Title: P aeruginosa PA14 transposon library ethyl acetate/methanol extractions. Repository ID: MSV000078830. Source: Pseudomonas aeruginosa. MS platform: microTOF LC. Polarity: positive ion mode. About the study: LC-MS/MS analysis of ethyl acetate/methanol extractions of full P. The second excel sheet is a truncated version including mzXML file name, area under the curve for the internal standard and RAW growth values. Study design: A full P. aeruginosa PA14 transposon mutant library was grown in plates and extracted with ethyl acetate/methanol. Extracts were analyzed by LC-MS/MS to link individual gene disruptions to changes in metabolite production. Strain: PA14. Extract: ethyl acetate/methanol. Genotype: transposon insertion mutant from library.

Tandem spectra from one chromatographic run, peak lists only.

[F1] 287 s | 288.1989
mass/charge: 288.1960; 286.2118; 238.2381; 202.0819; 199.1025; 192.9562; 190.0894; 188.0685; 186.0550; 184.0827; 175.0612; 173.0791; 172.0749; 162.0492; 161.0470; 160.0688; 159.0659; 147.0690; 146.0626; 124.0332; 120.0759
int: 100; 75; 2; 7; 3; 3; 3; 12; 11; 2; 29; 6; 24; 4; 3; 9; 10; 3; 3; 3; 3

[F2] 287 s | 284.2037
mass/charge: 284.2043; 282.2303; 268.1553; 230.1230; 226.1278; 212.0996; 203.0818; 198.0898; 196.0765; 194.9535; 187.0907; 186.0555; 185.0815; 184.0762; 183.0637; 175.0638; 173.0748; 172.0759; 168.0818; 162.0492; 161.0689; 160.0791; 159.0668; 147.0645; 146.0477; 130.0604
int: 100; 7; 6; 7; 6; 4; 7; 7; 6; 5; 6; 31; 31; 53; 9; 26; 8; 50; 12; 7; 6; 4; 52; 8; 12; 6

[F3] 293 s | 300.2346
mass/charge: 300.2318; 298.3438; 298.2145; 226.1180; 214.0904; 210.0990; 200.1244; 198.0986; 188.2307; 188.0733; 186.0834; 185.0815; 184.0764; 183.0635; 180.0661; 176.9831; 175.0608; 173.0827; 172.0746; 168.0777; 162.0571; 160.0719; 159.0654; 158.0575; 143.0692; 136.0743; 135.1020; 105.0711
int: 100; 2; 46; 2; 2; 2; 2; 2; 2; 2; 8; 9; 18; 2; 2; 1; 2; 3; 17; 5; 2; 3; 21; 1; 2; 2; 1; 2

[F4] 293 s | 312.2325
mass/charge: 312.2319; 310.2216; 269.1893; 268.1758; 247.1144; 244.1774; 242.1497; 240.1404; 239.1340; 226.1203; 225.1222; 212.1012; 209.0932; 202.0837; 199.0995; 198.0914; 197.0145; 196.0792; 193.1597; 190.9690; 188.0733; 185.0818; 184.0746; 183.0635; 175.0586; 174.0546; 173.0789; 172.0807; 162.0571; 160.0725; 159.0670; 158.0545; 156.0924; 147.0722; 132.0376; 83.0880
int: 100; 19; 10; 10; 11; 17; 12; 31; 11; 28; 13; 35; 11; 13; 12; 65; 13; 12; 16; 20; 22; 13; 71; 14; 20; 36; 10; 16; 11; 23; 71; 18; 10; 15; 15; 10

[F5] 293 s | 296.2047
mass/charge: 296.2023; 277.0792; 240.1404; 239.9626; 225.0457; 222.1293; 221.1235; 214.1279; 210.0946; 199.0866; 198.0936; 196.0763; 187.1043; 186.0968; 185.0797; 184.0756; 183.0670; 173.0872; 172.0748; 168.0788; 165.0487; 160.0672; 159.0680
int: 56; 8; 16; 7; 8; 8; 7; 9; 20; 11; 18; 9; 9; 7; 79; 100; 20; 10; 48; 11; 8; 7; 65

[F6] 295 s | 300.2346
mass/charge: 300.2320; 298.3485; 298.2167; 211.9415; 198.0948; 187.0946; 186.0878; 185.0826; 184.0748; 173.0818; 172.0770; 168.0784; 160.0681; 159.0678; 158.0654; 156.1640; 145.0506
int: 100; 2; 39; 1; 4; 2; 7; 5; 17; 4; 16; 2; 3; 20; 2; 1; 1

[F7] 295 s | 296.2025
mass/charge: 296.2017; 286.1062; 279.0773; 274.3273; 263.1164; 261.1660; 212.1086; 211.0960; 210.0910; 198.0873; 197.0853; 196.0761; 187.2263; 186.0869; 185.0780; 184.0727; 183.0734; 177.0763; 173.0721; 172.0733; 169.0854; 168.0832; 165.0486; 159.0666; 158.2034; 145.0275; 138.0442; 137.0649; 130.0675; 128.9649
int: 85; 15; 14; 20; 18; 12; 22; 66; 53; 15; 8; 24; 15; 37; 89; 100; 29; 17; 27; 71; 10; 16; 14; 78; 17; 15; 15; 12; 12; 16

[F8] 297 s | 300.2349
mass/charge: 300.2323; 298.3484; 298.2160; 200.1063; 198.0909; 187.0934; 186.0844; 185.0797; 184.0735; 173.0823; 172.0773; 168.0866; 160.0714; 159.0677; 156.0844
int: 100; 5; 42; 1; 2; 2; 3; 10; 18; 3; 14; 1; 6; 26; 1

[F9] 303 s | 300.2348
mass/charge: 300.2325; 298.2166; 198.0888; 186.0883; 185.0813; 184.0749; 173.0791; 172.0761; 169.0838; 168.0778; 160.0719; 159.0668
int: 100; 41; 2; 4; 13; 18; 2; 15; 1; 3; 2; 18

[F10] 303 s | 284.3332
mass/charge: 284.3320; 268.2911; 258.9873; 227.0970; 217.1045; 214.2121; 214.1282; 202.0840; 201.0704; 200.0594; 193.0360; 188.1031; 187.0579; 186.0535; 185.0786; 176.0652; 175.0612; 174.0784; 159.0690; 155.0750; 146.0582; 135.1170; 130.0677
int: 100; 7; 11; 11; 7; 6; 10; 14; 8; 10; 6; 9; 15; 53; 10; 13; 26; 8; 8; 7; 10; 6; 8

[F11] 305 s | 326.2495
mass/charge: 326.2450; 324.2302; 310.3060; 280.1327; 268.1655; 261.1662; 255.1648; 228.1485; 226.1224; 225.1223; 215.1271; 213.1218; 210.0945; 200.0952; 199.0979; 198.0929; 186.2248; 186.0857; 185.0824; 184.0723; 183.0721; 174.0530; 173.0779; 172.0736; 161.0849; 160.0846; 159.0648; 158.9452; 156.0845; 91.0555
int: 100; 29; 2; 2; 3; 3; 2; 3; 2; 3; 4; 2; 4; 4; 5; 18; 5; 2; 4; 17; 5; 3; 11; 39; 2; 4; 12; 1; 3; 2

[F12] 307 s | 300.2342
mass/charge: 300.2323; 298.2141; 285.1693; 251.0882; 228.1230; 215.1193; 214.0894; 199.1227; 199.0598; 198.0897; 186.0569; 185.0807; 184.0738; 173.0706; 172.0757; 160.0696; 159.0659; 158.0656; 147.0689; 145.0737
int: 100; 27; 7; 6; 8; 5; 7; 6; 6; 6; 9; 14; 25; 5; 25; 9; 29; 8; 8; 8
